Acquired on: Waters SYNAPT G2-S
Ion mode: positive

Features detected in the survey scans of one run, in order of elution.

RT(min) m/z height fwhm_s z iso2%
20.29 358.0683 5.0e2 69 - -
20.29 459.2864 4.8e2 45 - -
20.29 285.1395 4.8e2 90 - -
20.29 497.5952 4.8e2 29 - -
20.29 849.4422 4.3e2 57 - -
20.29 461.1936 3.2e2 49 - -
20.37 307.1999 1.1e3 74 - -
20.37 129.1029 7.8e2 49 - -
20.37 318.7187 6.8e2 172 - -
20.37 470.5775 6.7e2 106 - -
20.37 632.1109 6.3e2 120 - -
20.37 708.1252 6.0e2 155 - -
20.37 283.0516 5.8e2 41 - -
20.37 693.4567 5.3e2 78 - -
20.37 805.4107 4.2e2 29 - -
20.37 749.5184 4.0e2 33 - -
20.37 151.0966 3.9e2 41 - -
20.37 564.6044 3.5e2 69 - -
20.43 706.1367 7.6e2 61 - -
20.43 399.2465 6.5e2 54 - -
20.43 523.4689 6.3e2 69 - -
20.43 605.3969 6.3e2 41 - -
20.43 549.4873 5.9e2 29 - -
20.43 737.4698 5.3e2 49 - -
20.43 417.0356 4.2e2 20 - -
20.43 465.3450 4.0e2 44 - -
20.43 411.1808 3.2e2 24 - -
20.51 759.5667 7.6e2 94 - -
20.51 792.6672 6.7e2 246 - -
20.51 837.6025 4.6e2 33 - -
20.51 758.5619 3.7e2 42 - -
20.57 214.2543 9.2e2 44 - -
20.57 783.1424 5.5e2 20 - -
20.57 571.2706 3.9e2 82 - -
20.57 724.5072 3.4e2 29 - -
20.63 104.1074 2.4e3 42 - -
20.63 366.4081 4.7e2 57 - -
20.63 215.8440 3.0e2 37 - -
20.71 577.3761 5.1e2 29 - -
20.77 269.2656 6.2e2 66 - -
20.77 761.3953 5.3e2 29 - -
20.77 591.3834 5.2e2 49 - -
20.77 608.3795 4.6e2 20 - -
20.77 811.5893 4.0e2 49 - -
20.77 605.3849 3.5e2 33 - -
20.85 561.3750 7.3e2 135 - -
20.85 416.0386 6.7e2 74 - -
20.85 763.2080 6.1e2 66 - -
20.85 213.8468 5.4e2 69 - -
20.85 402.4091 5.2e2 91 - -
20.91 843.6702 1.0e3 29 - -
20.91 750.5510 8.8e2 54 1 -
20.91 136.0621 5.3e2 54 - -
20.91 354.2854 4.7e2 123 - -
20.91 503.3077 3.8e2 17 - -
20.99 629.3134 1.0e3 69 - -
20.99 567.3264 5.9e2 86 - -
20.99 162.1123 4.4e2 37 - -
20.99 551.3240 4.4e2 37 - -
20.99 181.0327 3.9e2 24 - -
20.99 731.5255 3.7e2 33 - -
20.99 460.4800 3.6e2 29 - -
21.05 523.5991 6.9e2 94 - -
21.05 753.4722 5.5e2 37 - -
21.05 665.4517 5.4e2 41 - -
21.05 120.9827 5.2e2 123 - -
21.05 837.6082 4.9e2 69 - -
21.05 250.1876 4.4e2 29 - -
21.05 673.3303 4.4e2 49 - -
21.05 153.0911 4.2e2 44 - -
21.05 299.1615 3.1e2 33 - -
21.05 210.2046 3.0e2 37 - -
21.11 247.1868 1.4e3 33 - -
21.11 750.5627 7.6e2 144 - -
21.11 839.6346 7.0e2 33 - -
21.11 805.4157 6.3e2 42 - -
21.11 693.1790 4.7e2 66 - -
21.11 334.6917 3.8e2 20 - -
21.19 376.3575 8.6e2 44 - -
21.19 813.6266 6.2e2 37 - -
21.19 848.7663 4.8e2 54 - -
21.19 128.1186 3.9e2 25 - -
21.19 154.1236 3.4e2 49 - -
21.19 411.1778 3.0e2 41 - -
21.25 664.4638 7.5e2 49 - -
21.25 813.5983 6.3e2 42 - -
21.25 323.1291 5.4e2 37 - -
21.25 388.2530 5.1e2 45 - -
21.25 313.3227 4.6e2 49 - -
21.25 666.4224 4.6e2 37 - -
21.25 329.1919 4.5e2 32 - -
21.25 542.2582 4.2e2 32 - -
21.25 545.3773 3.5e2 45 - -
21.33 832.6802 6.7e2 115 - -
21.33 367.1550 6.2e2 209 - -
21.33 336.6894 5.7e2 218 - -
21.33 685.4391 5.3e2 86 - -
21.33 363.3104 4.4e2 29 - -
21.33 452.6057 4.1e2 29 - -
21.33 162.8998 4.1e2 32 - -
